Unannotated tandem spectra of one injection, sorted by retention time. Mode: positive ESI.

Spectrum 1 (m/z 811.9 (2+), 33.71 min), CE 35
Ion m/z: 666.9 680.2 681.0 723.5 728.6 737.1 737.9 789.0 794.1 1166.6
int: 0.089 0.197 0.409 0.102 0.072 1.000 0.168 0.168 0.110 0.140

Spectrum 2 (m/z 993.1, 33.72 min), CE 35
Ion m/z: 699.2 700.2 755.5 764.5 849.3 918.5 934.3 935.0 945.0 949.5
int: 0.234 0.365 0.252 1.000 0.292 0.809 0.262 0.407 0.742 0.420

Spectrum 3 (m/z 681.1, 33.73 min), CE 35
Ion m/z: 260.1 314.1 329.1 353.1
int: 0.037 0.144 1.000 0.040

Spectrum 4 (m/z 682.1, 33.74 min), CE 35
Ion m/z: 314.1 315.1 329.1 330.1 353.1 354.1
int: 0.174 0.175 0.984 1.000 0.048 0.039

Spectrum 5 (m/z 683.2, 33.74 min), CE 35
Ion m/z: 260.1 314.1 315.1 316.2 329.1 330.1 331.1 353.1 355.2
int: 0.062 0.178 0.190 0.174 0.993 1.000 0.929 0.054 0.033

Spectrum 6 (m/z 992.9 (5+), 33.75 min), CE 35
Ion m/z: 700.4 944.9 1048.2 1104.7 1110.8 1145.0 1182.6 1274.0 1367.4 1376.5
int: 0.413 0.358 0.753 1.000 0.236 0.368 0.289 0.650 0.280 0.485

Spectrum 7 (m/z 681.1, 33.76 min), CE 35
Ion m/z: 260.1 314.0 329.1 353.0
int: 0.033 0.172 1.000 0.037

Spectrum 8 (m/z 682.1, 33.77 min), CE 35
Ion m/z: 260.0 314.1 315.1 329.1 330.1 353.0 354.1
int: 0.044 0.209 0.188 0.994 1.000 0.035 0.037

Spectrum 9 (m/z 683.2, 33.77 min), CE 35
Ion m/z: 261.2 314.0 315.1 316.1 329.1 330.1 331.1 353.0 354.0 355.0
int: 0.042 0.221 0.187 0.130 1.000 0.968 0.927 0.037 0.035 0.030

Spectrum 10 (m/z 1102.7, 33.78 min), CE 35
Ion m/z: 485.5 486.4 608.4 647.2 648.3 665.2 666.3 971.5 1044.4 1084.4
int: 0.286 0.224 0.184 0.383 0.636 1.000 0.966 0.109 0.337 0.807

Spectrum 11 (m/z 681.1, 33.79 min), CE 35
Ion m/z: 260.1 314.1 329.1 353.0
int: 0.030 0.169 1.000 0.038

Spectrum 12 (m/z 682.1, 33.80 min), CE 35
Ion m/z: 260.2 261.1 314.1 315.2 329.2 330.1 353.1 354.1
int: 0.038 0.032 0.173 0.164 1.000 0.979 0.037 0.031

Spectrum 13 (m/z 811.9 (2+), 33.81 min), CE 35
Ion m/z: 666.9 680.6 681.4 723.5 736.8 737.5 789.0 794.2 1165.6 1166.5
int: 0.156 0.571 0.128 0.149 0.444 1.000 0.299 0.156 0.131 0.167

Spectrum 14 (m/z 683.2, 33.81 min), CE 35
Ion m/z: 261.1 262.2 313.3 314.1 315.1 316.2 329.1 330.1 331.2 354.0
int: 0.035 0.035 0.036 0.181 0.185 0.148 0.880 1.000 0.893 0.049

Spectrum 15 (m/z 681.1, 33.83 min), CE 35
Ion m/z: 314.1 329.1 353.1
int: 0.156 1.000 0.037

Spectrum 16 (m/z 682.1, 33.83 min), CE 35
Ion m/z: 260.0 261.1 314.1 315.1 329.1 330.2 354.1
int: 0.045 0.032 0.200 0.149 0.923 1.000 0.046

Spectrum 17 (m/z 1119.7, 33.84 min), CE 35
Ion m/z: 503.2 535.0 668.3 705.4 762.2 796.3 937.4 1084.4
int: 0.890 0.273 0.116 0.278 0.323 0.382 1.000 0.214

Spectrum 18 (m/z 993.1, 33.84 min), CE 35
Ion m/z: 700.6 755.8 764.6 821.0 821.9 850.1 892.6 934.3 944.8 949.1
int: 0.915 0.381 0.735 0.633 0.405 0.402 0.582 0.441 1.000 0.838

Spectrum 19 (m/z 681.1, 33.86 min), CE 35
Ion m/z: 314.1 329.0 353.1
int: 0.168 1.000 0.038

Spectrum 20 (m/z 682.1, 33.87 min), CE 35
Ion m/z: 260.1 314.0 315.2 329.0 330.1 353.1 354.2
int: 0.041 0.200 0.167 0.959 1.000 0.047 0.032

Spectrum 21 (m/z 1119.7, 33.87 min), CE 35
Ion m/z: 749.3 777.6 792.4 795.3 828.3 830.1 971.9 990.3 1091.1 1100.9
int: 1.000 0.191 0.177 0.171 0.628 0.302 0.202 0.268 0.180 0.328

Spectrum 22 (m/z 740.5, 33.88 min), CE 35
Ion m/z: 599.4
int: 1.000

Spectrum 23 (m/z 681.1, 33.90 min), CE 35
Ion m/z: 260.2 314.2 329.1 353.1
int: 0.033 0.161 1.000 0.034

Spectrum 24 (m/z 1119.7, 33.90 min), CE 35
Ion m/z: 382.3 614.0 681.4 1101.4
int: 1.000 0.819 0.415 0.878

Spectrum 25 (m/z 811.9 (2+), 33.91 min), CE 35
Ion m/z: 666.6 680.1 681.0 723.5 736.6 737.4 738.0 789.0 1165.6 1166.5
int: 0.151 0.246 0.474 0.170 0.369 1.000 0.183 0.264 0.143 0.139

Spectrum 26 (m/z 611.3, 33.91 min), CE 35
Ion m/z: 195.1 196.1 367.3 397.2 398.2 399.2 448.2 449.2 450.2 579.2
int: 0.129 0.124 0.125 0.297 0.680 0.901 0.204 0.764 1.000 0.465

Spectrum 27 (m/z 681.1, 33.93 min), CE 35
Ion m/z: 314.2 329.1 353.0 359.1
int: 0.185 1.000 0.048 0.060

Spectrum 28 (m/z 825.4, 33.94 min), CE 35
Ion m/z: 521.8 526.5 560.1 611.1 666.1 680.5 694.9 742.6 749.6 751.4
int: 0.354 0.327 0.473 0.359 1.000 0.382 0.711 0.350 0.754 0.963

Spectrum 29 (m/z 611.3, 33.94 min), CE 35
Ion m/z: 195.2 366.3 397.2 398.2 399.2 438.2 448.2 449.3 450.3 579.2
int: 0.174 0.172 0.434 0.883 0.960 0.135 0.254 0.898 1.000 0.464

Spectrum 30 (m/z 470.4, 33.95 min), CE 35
Ion m/z: 234.9 301.1 330.3 342.0 364.9 372.4 429.2 443.1 452.4 461.2
int: 0.573 0.290 0.456 0.356 0.307 0.302 0.722 0.302 1.000 0.303

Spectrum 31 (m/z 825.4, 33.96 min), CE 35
Ion m/z: 293.3 330.2 447.4 482.0 511.0 547.1 559.8 636.8 737.7 807.3
int: 0.488 0.394 0.401 0.579 0.727 0.389 0.507 0.868 0.458 1.000

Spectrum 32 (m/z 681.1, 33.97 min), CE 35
Ion m/z: 260.1 314.0 329.1 353.1 359.1
int: 0.033 0.194 1.000 0.037 0.170

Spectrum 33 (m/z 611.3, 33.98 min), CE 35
Ion m/z: 367.2 369.2 397.2 398.2 399.3 438.2 448.2 449.3 450.2 579.2
int: 0.159 0.106 0.563 0.724 0.817 0.142 0.262 0.938 1.000 0.416

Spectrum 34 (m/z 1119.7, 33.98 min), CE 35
Ion m/z: 760.0 791.2 812.2 833.1 965.6 1081.3 1101.4
int: 0.206 0.110 1.000 0.324 0.386 0.272 0.320

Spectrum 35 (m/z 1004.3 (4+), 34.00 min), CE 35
Ion m/z: 410.9 612.6 757.6 832.9 840.5 938.1 986.3 1091.0 1236.2 1511.0
int: 0.388 0.195 0.262 0.742 0.748 0.495 0.472 1.000 0.922 0.617

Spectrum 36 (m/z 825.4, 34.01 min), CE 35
Ion m/z: 471.0 686.5 694.9 704.8 714.2 751.0 752.1 779.0 807.1 807.8
int: 0.576 0.704 0.666 0.495 0.804 0.447 0.463 1.000 0.900 0.666

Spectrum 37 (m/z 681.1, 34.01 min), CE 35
Ion m/z: 260.1 269.1 314.1 323.1 329.1 344.0 359.1
int: 0.046 0.034 0.196 0.037 1.000 0.037 0.325

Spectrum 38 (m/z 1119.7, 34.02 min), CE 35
Ion m/z: 577.3 718.7 768.5 825.6 905.0 939.1
int: 0.177 0.248 1.000 0.304 0.709 0.315

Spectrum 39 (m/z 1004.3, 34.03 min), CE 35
Ion m/z: 664.6 680.0 694.8 871.2 907.1 953.7 957.8 975.4
int: 1.000 0.090 0.329 0.240 0.166 0.451 0.546 0.755

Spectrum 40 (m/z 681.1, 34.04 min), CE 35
Ion m/z: 314.2 323.1 329.1 353.1 359.0
int: 0.139 0.042 1.000 0.039 0.336

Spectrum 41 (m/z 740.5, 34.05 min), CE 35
Ion m/z: 599.4
int: 1.000

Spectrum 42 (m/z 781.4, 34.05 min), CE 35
Ion m/z: 404.2 575.6 598.7 619.4 647.4 703.4 721.3 722.1 735.3 763.2
int: 0.246 0.113 0.521 0.126 0.129 0.215 1.000 0.387 0.388 0.137

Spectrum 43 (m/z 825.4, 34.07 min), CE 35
Ion m/z: 276.2 407.2 570.4 709.9 723.3 751.3 752.7 793.7 806.8 808.1
int: 0.527 0.482 1.000 0.252 0.614 0.638 0.911 0.507 0.908 0.558

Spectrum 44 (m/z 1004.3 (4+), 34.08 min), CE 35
Ion m/z: 523.8 853.3 1206.0 1241.3
int: 0.450 0.158 1.000 0.191

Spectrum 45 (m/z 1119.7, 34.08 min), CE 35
Ion m/z: 535.3 768.3 791.4 796.3 861.1 939.2 1059.2 1101.4
int: 1.000 0.289 0.073 0.238 0.490 0.194 0.420 0.328

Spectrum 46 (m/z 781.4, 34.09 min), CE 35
Ion m/z: 497.4 584.5 597.3 598.3 629.7 644.5 721.4 722.3 725.5 734.9
int: 0.075 0.059 0.148 0.082 0.065 0.187 1.000 0.383 0.177 0.596

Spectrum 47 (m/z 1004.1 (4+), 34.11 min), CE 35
Ion m/z: 334.1 499.4 943.4 950.7 1403.4
int: 0.402 0.656 0.516 0.740 1.000

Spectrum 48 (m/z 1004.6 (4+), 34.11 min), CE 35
Ion m/z: 316.4 689.4 706.1 895.7 957.7 985.2 1105.2 1234.7 1289.7 1741.6
int: 0.387 0.239 1.000 0.319 0.972 0.567 0.275 0.476 0.767 0.341

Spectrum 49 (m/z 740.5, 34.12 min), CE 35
Ion m/z: 599.4
int: 1.000

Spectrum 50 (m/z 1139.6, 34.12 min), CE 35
Ion m/z: 1010.7 1081.6 1111.6 1121.6
int: 0.046 1.000 0.034 0.370

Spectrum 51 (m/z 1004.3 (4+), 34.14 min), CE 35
Ion m/z: 604.5 737.5 739.6 848.0 985.4 1048.3 1195.7 1197.7 1239.3 1262.0
int: 0.512 0.603 0.407 0.753 1.000 0.418 0.550 0.413 0.497 0.611

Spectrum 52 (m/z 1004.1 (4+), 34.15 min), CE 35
Ion m/z: 439.4 652.2 967.5 990.1
int: 1.000 0.408 0.601 0.626

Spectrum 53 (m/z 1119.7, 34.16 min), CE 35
Ion m/z: 553.7 880.4 910.4 938.9
int: 1.000 0.587 0.895 0.927

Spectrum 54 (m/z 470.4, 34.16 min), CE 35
Ion m/z: 301.3 303.4 330.8 370.4 379.5 398.5 421.1 424.8 429.2 453.3
int: 0.338 0.453 0.322 0.336 0.300 1.000 0.552 0.349 0.579 0.464

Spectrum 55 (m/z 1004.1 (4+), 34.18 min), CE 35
Ion m/z: 604.0 912.2 928.0 958.4 982.2 1054.9 1111.4 1263.6
int: 0.301 0.641 0.930 1.000 0.749 0.155 0.646 0.667

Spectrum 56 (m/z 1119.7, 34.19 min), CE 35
Ion m/z: 336.2 650.5 682.1 919.2
int: 0.431 0.532 0.909 1.000

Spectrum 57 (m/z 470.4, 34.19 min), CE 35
Ion m/z: 258.3 278.0 279.6 304.9 327.2 338.6 382.5 429.2 453.2 460.6
int: 0.777 0.589 0.655 0.649 0.653 0.672 0.551 1.000 0.877 0.618

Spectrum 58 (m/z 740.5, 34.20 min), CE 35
Ion m/z: 599.5
int: 1.000

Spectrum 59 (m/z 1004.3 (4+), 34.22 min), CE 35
Ion m/z: 468.0 842.3 894.4 986.3
int: 1.000 0.156 0.214 0.241

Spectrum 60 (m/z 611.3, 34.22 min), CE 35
Ion m/z: 195.0 367.2 397.2 398.3 399.2 438.2 448.2 449.2 450.2 579.2
int: 0.158 0.148 0.383 0.659 0.683 0.127 0.185 0.763 1.000 0.472

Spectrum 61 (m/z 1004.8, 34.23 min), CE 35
Ion m/z: 376.4 570.6 801.9 837.9 872.1 892.6 928.5 942.4 945.4 986.3
int: 0.244 0.233 1.000 0.267 0.194 0.256 0.383 0.218 0.462 0.709

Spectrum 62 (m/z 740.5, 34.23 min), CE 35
Ion m/z: 599.4
int: 1.000

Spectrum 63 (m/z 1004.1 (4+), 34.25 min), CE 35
Ion m/z: 307.8 311.1 787.7 793.5 842.3 885.3 907.2 1234.1 1474.9 1523.2
int: 0.314 0.379 0.635 0.290 0.432 0.302 0.347 0.398 1.000 0.624

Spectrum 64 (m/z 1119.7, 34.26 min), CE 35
Ion m/z: 632.3 707.5 809.3 957.1 972.4 1021.0
int: 0.479 0.401 0.440 0.258 0.244 1.000

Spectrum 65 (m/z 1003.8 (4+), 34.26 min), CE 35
Ion m/z: 311.3 486.4 699.8 792.2 841.1 848.1 968.3 1833.9
int: 0.278 0.968 1.000 0.715 0.238 0.235 0.460 0.208

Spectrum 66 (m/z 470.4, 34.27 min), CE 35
Ion m/z: 298.5 318.4 330.8 332.3 341.6 342.4 352.0 442.9 452.5 456.3
int: 0.661 0.414 0.583 0.579 0.608 0.814 0.466 0.565 1.000 0.424

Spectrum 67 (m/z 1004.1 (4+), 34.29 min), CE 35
Ion m/z: 514.4 862.4 1067.8
int: 0.803 1.000 0.196

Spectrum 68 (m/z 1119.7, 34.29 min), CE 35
Ion m/z: 542.4 544.3 665.5 777.4 843.2 863.1 972.7 990.9 1031.4 1092.3
int: 0.401 1.000 0.602 0.320 0.272 0.195 0.497 0.484 0.297 0.222

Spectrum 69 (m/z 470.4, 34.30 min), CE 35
Ion m/z: 301.2 302.5 303.2 330.7 331.6 342.3 429.4 439.3 446.7 452.1
int: 0.402 0.703 0.522 1.000 0.464 0.457 0.403 0.425 0.471 0.366

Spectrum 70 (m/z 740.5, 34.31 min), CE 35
Ion m/z: 599.5
int: 1.000

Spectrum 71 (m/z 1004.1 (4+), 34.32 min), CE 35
Ion m/z: 892.4 991.8 1090.9 1484.4
int: 0.178 0.903 1.000 0.175

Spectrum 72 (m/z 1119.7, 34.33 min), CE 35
Ion m/z: 909.4 939.8 1103.9
int: 0.214 0.163 1.000

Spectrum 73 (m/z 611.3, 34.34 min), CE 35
Ion m/z: 195.1 397.2 398.2 399.3 437.2 438.1 448.3 449.3 450.2 579.4
int: 0.174 0.379 0.891 1.000 0.182 0.154 0.316 0.872 0.983 0.495

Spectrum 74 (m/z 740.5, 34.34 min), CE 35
Ion m/z: 599.4
int: 1.000

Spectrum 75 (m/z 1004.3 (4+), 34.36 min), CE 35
Ion m/z: 688.8 907.5 936.3 940.3 984.1 1101.2 1194.0 1206.2 1241.6 1301.7
int: 0.385 0.397 1.000 0.484 0.521 0.242 0.270 0.536 0.594 0.676

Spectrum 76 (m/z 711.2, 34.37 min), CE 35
Ion m/z: 260.1 344.2 353.1 359.1
int: 0.056 0.132 0.077 1.000

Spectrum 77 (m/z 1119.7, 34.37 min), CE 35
Ion m/z: 682.0 761.1 873.4 920.1 957.5 1004.8
int: 0.609 0.771 0.969 0.365 0.792 1.000

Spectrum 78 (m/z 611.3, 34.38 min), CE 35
Ion m/z: 195.1 236.3 397.3 398.3 399.2 438.3 448.2 449.2 450.2 579.3
int: 0.141 0.115 0.405 0.758 0.945 0.127 0.251 0.891 1.000 0.526

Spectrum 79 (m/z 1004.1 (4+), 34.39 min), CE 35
Ion m/z: 393.7 616.0 851.2 891.6 986.0 1054.7 1631.0
int: 0.580 0.166 0.532 1.000 0.858 0.314 0.551

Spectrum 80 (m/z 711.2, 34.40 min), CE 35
Ion m/z: 260.1 344.0 353.1 359.1
int: 0.057 0.141 0.082 1.000

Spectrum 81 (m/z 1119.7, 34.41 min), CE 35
Ion m/z: 611.6 715.8 795.4 939.5 956.6 1003.9
int: 0.335 1.000 0.517 0.552 0.785 0.841

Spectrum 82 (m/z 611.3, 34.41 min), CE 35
Ion m/z: 195.2 196.1 397.2 398.2 399.3 438.2 448.2 449.2 450.2 579.3
int: 0.111 0.110 0.394 0.631 0.844 0.110 0.245 0.667 1.000 0.417

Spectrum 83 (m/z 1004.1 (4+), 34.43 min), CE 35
Ion m/z: 765.4 800.9 970.9 988.8 1124.0 1272.7
int: 0.333 1.000 0.345 0.764 0.835 0.615

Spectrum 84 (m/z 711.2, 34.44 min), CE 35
Ion m/z: 260.2 344.1 353.1 359.2
int: 0.066 0.140 0.076 1.000

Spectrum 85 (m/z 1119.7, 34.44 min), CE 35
Ion m/z: 613.5 632.6 706.4 707.6 956.9 1044.3 1059.0
int: 0.355 0.354 1.000 0.764 0.558 0.378 0.893

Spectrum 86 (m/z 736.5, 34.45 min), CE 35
Ion m/z: 595.4
int: 1.000

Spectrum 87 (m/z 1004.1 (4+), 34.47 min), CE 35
Ion m/z: 654.3 832.0 900.4 975.9 986.3
int: 0.502 0.258 0.531 0.769 1.000

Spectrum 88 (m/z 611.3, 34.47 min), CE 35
Ion m/z: 195.1 196.1 397.3 398.2 399.3 438.3 448.3 449.3 450.2 579.4
int: 0.125 0.095 0.351 0.538 0.750 0.100 0.214 0.662 1.000 0.383

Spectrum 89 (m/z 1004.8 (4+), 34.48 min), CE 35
Ion m/z: 848.8 945.5 959.0 1051.4 1064.7 1104.3 1113.1 1114.4 1142.8 1242.3
int: 0.326 0.521 0.365 0.534 0.500 1.000 0.566 0.479 0.365 0.349

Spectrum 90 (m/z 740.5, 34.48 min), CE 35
Ion m/z: 599.4
int: 1.000

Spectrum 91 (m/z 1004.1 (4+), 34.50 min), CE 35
Ion m/z: 617.6 678.4 813.8 892.4 894.6 968.2 1141.8
int: 0.450 0.202 1.000 0.354 0.448 0.104 0.509

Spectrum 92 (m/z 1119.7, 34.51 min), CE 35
Ion m/z: 526.3 555.2 713.4 771.2 773.6 795.4 1018.3 1031.6
int: 0.099 0.553 1.000 0.349 0.138 0.349 0.199 0.231

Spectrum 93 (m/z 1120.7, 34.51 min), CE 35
Ion m/z: 738.3 813.3 890.1 922.6 990.0 994.7 1025.6 1045.2 1056.1 1093.7
int: 0.201 0.183 0.318 0.361 1.000 0.370 0.306 0.318 0.337 0.172

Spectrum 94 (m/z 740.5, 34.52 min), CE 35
Ion m/z: 599.4
int: 1.000

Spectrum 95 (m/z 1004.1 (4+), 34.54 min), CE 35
Ion m/z: 800.3 842.5 957.5 987.6 1050.4 1104.8 1113.1 1170.7 1205.4 1241.5
int: 0.189 0.236 0.989 0.771 0.731 0.279 1.000 0.622 0.231 0.520

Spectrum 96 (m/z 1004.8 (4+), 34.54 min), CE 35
Ion m/z: 866.2 907.9 938.1 944.6 1055.2 1100.7 1128.1 1142.6 1206.5 1233.5
int: 0.216 0.438 0.286 0.409 0.334 0.216 0.306 1.000 0.238 0.235

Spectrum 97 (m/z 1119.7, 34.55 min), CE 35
Ion m/z: 583.9 783.3 989.4 1081.2 1087.1 1101.2
int: 0.109 0.034 0.129 0.171 1.000 0.253

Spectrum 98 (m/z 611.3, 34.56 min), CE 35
Ion m/z: 195.1 367.2 397.3 398.2 399.3 438.3 448.2 449.3 450.3 579.2
int: 0.130 0.130 0.388 0.690 0.873 0.159 0.236 0.822 1.000 0.503

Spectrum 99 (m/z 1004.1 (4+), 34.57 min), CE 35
Ion m/z: 680.5 794.6 803.4 842.4 865.6 946.3 1142.1 1399.8
int: 0.354 0.151 0.546 0.162 1.000 0.214 0.879 0.464

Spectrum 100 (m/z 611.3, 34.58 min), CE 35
Ion m/z: 195.1 367.2 397.2 398.3 399.3 438.3 448.2 449.2 450.2 579.4
int: 0.144 0.118 0.412 0.678 0.736 0.124 0.205 0.770 1.000 0.415

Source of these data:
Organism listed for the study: Spinacia oleracea
MS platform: LTQ-FT (Thermo Fisher Scientific)
Sample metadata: cultivar: Kanaji; organism: Spinacia oleracea; tissue: leaf
Title: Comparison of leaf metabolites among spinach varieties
